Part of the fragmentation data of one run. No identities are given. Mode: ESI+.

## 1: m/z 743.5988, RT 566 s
207.2378 58
225.1909 155
493.4020 75
511.5480 67
517.5777 60
529.4609 91
545.4874 66
563.4943 137
564.3983 61
581.4769 193
582.5246 108
649.6302 64
683.5592 84
687.6290 230
688.6872 155
705.5866 456
706.5513 274
707.5997 72
723.6370 999
724.6663 558
725.6270 130
741.6603 54

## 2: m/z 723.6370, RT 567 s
207.2059 31
370.3923 29
493.4167 50
495.6906 28
511.4016 96
512.5272 53
513.6865 35
539.5620 31
540.6823 27
545.6262 50
549.5878 34
550.4382 27
563.5598 125
581.5434 106
583.5642 27
599.2484 28
631.1157 31
647.6462 37
687.6783 365
688.6119 161
705.5978 999
706.7021 516

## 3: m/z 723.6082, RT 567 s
225.1783 59
493.4195 49
511.4848 111
545.6332 48
549.5748 48
563.5275 187
564.5118 41
565.5699 39
567.4621 42
581.4785 113
582.5035 35
583.5282 32
631.6451 38
647.4986 53
665.6273 61
669.5698 48
686.9988 41
687.6230 328
688.6003 124
703.7850 40
705.6076 999
706.5895 292

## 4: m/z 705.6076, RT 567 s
493.4673 62
495.6873 55
497.5070 39
511.3174 41
521.5860 76
531.4695 51
539.6362 60
545.5364 100
547.7379 41
549.7416 66
551.5511 35
563.3749 142
565.6154 91
567.4991 33
581.5632 43
629.5905 34
631.7087 61
647.6700 35
669.8865 94
686.5129 36
687.6577 999
688.7834 282

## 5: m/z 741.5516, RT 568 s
225.2240 156
493.4014 72
495.4460 58
511.5427 86
517.5312 68
529.4946 87
545.6273 68
549.5390 59
563.5062 155
581.4512 190
649.5757 59
669.7167 60
682.5308 79
683.6176 100
687.6054 271
688.5872 64
705.6455 471
706.6375 97
722.7399 54
723.6968 999
724.7050 235
739.4712 78

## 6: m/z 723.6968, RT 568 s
431.5032 27
491.3730 26
493.5518 39
495.5208 25
511.4970 82
513.4918 27
523.5247 28
545.6559 45
549.5379 44
563.5246 121
565.4601 28
567.2323 45
568.5759 32
581.5408 67
631.7232 36
665.6037 53
669.6899 53
687.6335 294
688.6096 91
703.5737 41
705.6549 999
706.6965 165

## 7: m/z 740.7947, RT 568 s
421.4893 51
451.4921 50
493.5578 63
511.5949 101
513.5109 53
517.5739 75
529.4100 74
545.6461 59
563.5778 130
581.5341 196
624.4902 48
647.6131 47
665.6204 65
669.6824 74
681.7150 59
682.6026 90
683.6532 76
687.6841 289
705.6253 567
721.6680 69
723.6182 999
724.7535 46

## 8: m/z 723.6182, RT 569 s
225.1629 42
417.4231 27
495.5742 27
511.3484 53
513.5801 28
531.4706 42
539.6033 33
545.4663 26
547.5161 30
563.4742 115
567.3880 24
579.6771 25
581.5715 107
663.4402 28
664.4324 42
665.6458 42
669.5025 33
685.6376 26
687.5938 320
703.6613 91
704.6782 99
705.6332 999

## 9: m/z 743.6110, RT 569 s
451.5341 56
493.4946 71
511.4531 62
513.5096 52
517.5076 71
529.4145 113
545.5391 64
563.5292 109
564.5676 63
581.4791 225
582.4842 104
669.6615 53
683.5148 102
684.5276 62
687.7135 263
688.6846 121
705.6999 535
706.7108 270
707.6398 63
723.5991 999
724.6942 616
725.6770 109

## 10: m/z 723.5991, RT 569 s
289.2292 23
407.1983 23
493.5909 74
497.4665 26
511.5256 59
513.0143 29
545.6664 52
549.5082 60
563.6414 87
564.5833 42
567.7315 32
581.4969 96
582.6381 27
583.6787 28
649.2490 33
665.6695 27
669.7134 45
687.6622 267
688.5891 132
705.6418 999
706.6334 416
707.6561 22

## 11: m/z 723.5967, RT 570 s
225.2258 62
406.4545 95
407.4524 36
423.4057 34
493.5420 49
497.5543 34
511.4732 144
512.5361 37
545.4144 58
563.5370 174
564.5136 39
565.6155 45
581.4920 122
631.4978 47
647.4222 65
665.6141 74
669.6949 48
687.5722 352
688.6110 133
703.7343 55
705.5549 999
706.5762 373

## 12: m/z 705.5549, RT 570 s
289.1393 31
395.3201 47
477.4629 43
493.3709 47
495.4836 54
511.3830 64
545.5588 66
546.6236 33
549.4080 97
551.7387 34
563.0223 33
563.6634 89
564.5580 73
565.6452 41
581.5172 35
619.4619 42
631.3508 55
647.6693 36
669.6168 133
670.6498 40
687.6774 999
688.6923 250

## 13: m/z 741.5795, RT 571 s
225.2782 120
369.1769 44
451.5166 55
493.4691 68
511.4359 79
517.5335 63
529.4753 77
545.5117 67
563.4798 102
581.4789 226
665.6200 53
669.6623 69
682.7381 79
683.6256 66
687.5783 253
688.6841 48
705.6030 457
706.7102 95
721.7105 41
723.4813 999
724.6339 240
739.5739 71

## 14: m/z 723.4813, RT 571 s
223.1423 40
299.2966 33
319.3859 32
369.4219 42
381.7403 32
393.1600 42
475.5175 30
511.5551 168
545.4724 54
549.5478 55
563.6042 155
564.7287 39
581.5842 117
646.8771 37
663.5108 31
665.7710 61
685.7036 50
687.6863 324
688.4811 51
703.6685 74
705.6264 999
706.7609 232

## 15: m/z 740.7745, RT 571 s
225.2393 141
301.2899 40
369.4523 48
451.4384 59
493.5465 66
511.6174 92
529.3848 97
545.6887 65
563.6377 130
581.5944 182
647.7648 52
649.6489 54
665.6876 53
669.6953 64
681.8180 63
682.6245 93
683.6170 67
687.6542 276
705.6412 551
721.5699 88
722.6857 64
723.6767 999

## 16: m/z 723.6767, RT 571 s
361.2088 23
369.2514 32
373.2913 28
427.3892 27
431.5195 23
493.5187 36
495.3062 38
511.4207 49
513.4772 45
523.6588 21
531.4871 44
539.7062 30
545.5682 28
549.6345 72
563.6480 88
567.3552 45
581.6023 121
669.7288 35
687.6882 357
703.7291 99
705.5798 999
721.7059 27

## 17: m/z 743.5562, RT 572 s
225.2484 162
369.3815 57
451.4854 69
511.3740 110
517.4769 83
529.4598 61
545.6441 62
563.5864 128
564.5873 73
581.4805 206
582.5609 92
649.6810 56
669.6532 64
683.5027 90
687.6429 268
688.6160 132
705.6413 436
706.6246 260
707.6761 70
723.6580 999
724.6252 597
725.6381 119

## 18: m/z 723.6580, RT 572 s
207.2630 31
225.2850 48
421.2839 29
493.3420 36
494.4078 34
511.4683 113
512.6069 38
521.4377 33
523.4927 40
531.6745 31
545.6574 37
563.5923 114
564.6313 42
565.4229 33
567.6216 48
581.3560 62
582.5648 41
631.4904 28
687.6295 303
688.6323 131
705.6695 999
706.7752 434

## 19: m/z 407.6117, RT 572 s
133.0712 21
239.2056 32
360.4418 999
405.3900 34

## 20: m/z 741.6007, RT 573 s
225.1729 146
451.5068 68
493.4040 67
511.3984 102
517.4470 79
545.4603 77
549.4963 55
563.4913 151
581.4357 225
649.6635 65
665.6115 51
669.6723 75
682.6585 88
683.6024 105
687.6768 296
688.8032 50
705.5609 524
706.6547 113
722.8846 88
723.5304 999
724.6871 216
739.5787 50

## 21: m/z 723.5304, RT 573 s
339.3280 46
419.3844 32
421.1015 40
477.4881 41
493.5241 39
495.4963 41
511.6049 67
513.3051 73
521.4453 32
541.4042 31
549.5403 90
563.5975 66
581.5421 136
647.5842 31
663.6004 59
669.6547 64
687.7280 430
688.7047 60
703.7225 33
705.1913 188
705.8049 999
706.6649 273

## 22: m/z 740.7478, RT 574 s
225.2623 143
421.4062 42
451.4266 65
493.4952 72
495.4914 48
511.4347 80
517.5065 75
529.4349 82
545.6476 63
563.6025 143
567.4236 44
581.4667 205
649.6196 46
669.6898 64
681.5123 53
682.5028 84
683.7210 56
687.7642 281
705.6487 555
721.4626 72
722.8152 105
723.6826 999

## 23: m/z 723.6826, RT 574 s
207.1699 36
341.2244 27
399.3230 28
433.5010 28
435.4540 29
495.4981 23
497.7324 27
511.4332 52
513.4595 21
523.5934 26
545.5515 22
549.6553 41
563.6310 130
567.4847 33
581.6318 106
631.7391 35
669.5378 48
685.6042 36
687.6266 334
703.7060 51
705.1226 140
705.7689 999

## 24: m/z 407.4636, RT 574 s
133.1708 27
239.2639 43
360.4070 999
362.4445 33
405.4069 35

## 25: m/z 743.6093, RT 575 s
451.4944 78
493.4846 60
511.5735 80
517.4330 92
529.3231 102
545.6169 84
563.5121 168
564.5110 104
581.4737 222
582.4948 125
649.6752 59
669.5651 70
683.4502 81
684.6451 57
687.6423 303
688.6207 155
705.7087 550
706.6185 312
707.6746 82
723.6428 999
724.6793 665
725.6865 123

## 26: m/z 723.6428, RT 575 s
167.2082 36
289.3559 40
493.4214 63
494.4504 55
511.5544 106
512.3968 40
545.5259 34
549.4479 60
563.4834 170
564.6191 64
567.5699 46
581.4003 82
582.4594 31
631.3366 39
647.5279 38
649.8131 33
666.6852 36
669.7045 74
687.6024 314
688.7139 219
705.6671 999
706.7311 487

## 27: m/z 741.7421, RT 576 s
225.1487 129
369.2178 53
421.3870 54
451.5280 64
493.4557 67
511.4307 88
517.5358 83
529.5873 87
545.4119 70
549.5605 47
563.4453 137
581.5061 201
669.6047 70
682.6114 73
683.6313 98
687.5806 264
688.6580 58
705.5645 492
706.6937 143
723.6275 999
724.6631 214
739.6111 47

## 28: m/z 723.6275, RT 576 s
207.1290 29
373.3897 91
395.3935 35
437.4307 30
495.5832 36
509.5278 36
511.5416 76
537.3749 30
539.7316 33
541.6382 36
545.5671 90
549.5996 49
563.4786 238
567.5858 62
581.5833 79
649.7335 52
665.3619 28
687.6456 397
688.6494 67
703.5840 39
705.5701 999
706.6673 270

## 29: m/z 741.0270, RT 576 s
225.2513 117
369.3459 51
421.2988 43
451.5156 57
493.5378 60
511.3835 91
517.4244 74
529.5613 89
545.3970 59
563.4982 121
581.5244 190
647.5984 46
649.6451 63
664.6285 45
669.8084 57
682.6945 69
683.6204 74
687.6620 271
705.6117 523
721.4824 58
723.4915 999
724.7188 104

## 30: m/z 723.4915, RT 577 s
225.1877 31
373.2748 39
493.4840 61
495.5628 23
511.3139 78
523.5151 23
525.5114 25
545.5051 57
549.6011 28
563.5570 98
567.6147 47
581.4789 107
631.6024 30
647.3728 27
665.3112 46
669.7391 74
687.6411 349
703.4655 89
704.9164 63
705.5945 999
706.5798 34
721.5786 33

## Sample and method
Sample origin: Halococcoides cellulosivorans
MS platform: LTQ XL
Study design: Intact polar lipids of halo(alkali)philic archaea from hypersaline lakes were profiled, one run per strain. The design is a survey of lipid composition across species, with no experimental treatment.
Setting: hypersaline lake isolate
Material: archaeal biomass lipid extract
Project: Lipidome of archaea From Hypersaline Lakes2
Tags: amylolytic natronoarchaea, sulfur-respiring haloarchaea, hypersaline lakes, lipids, archaea
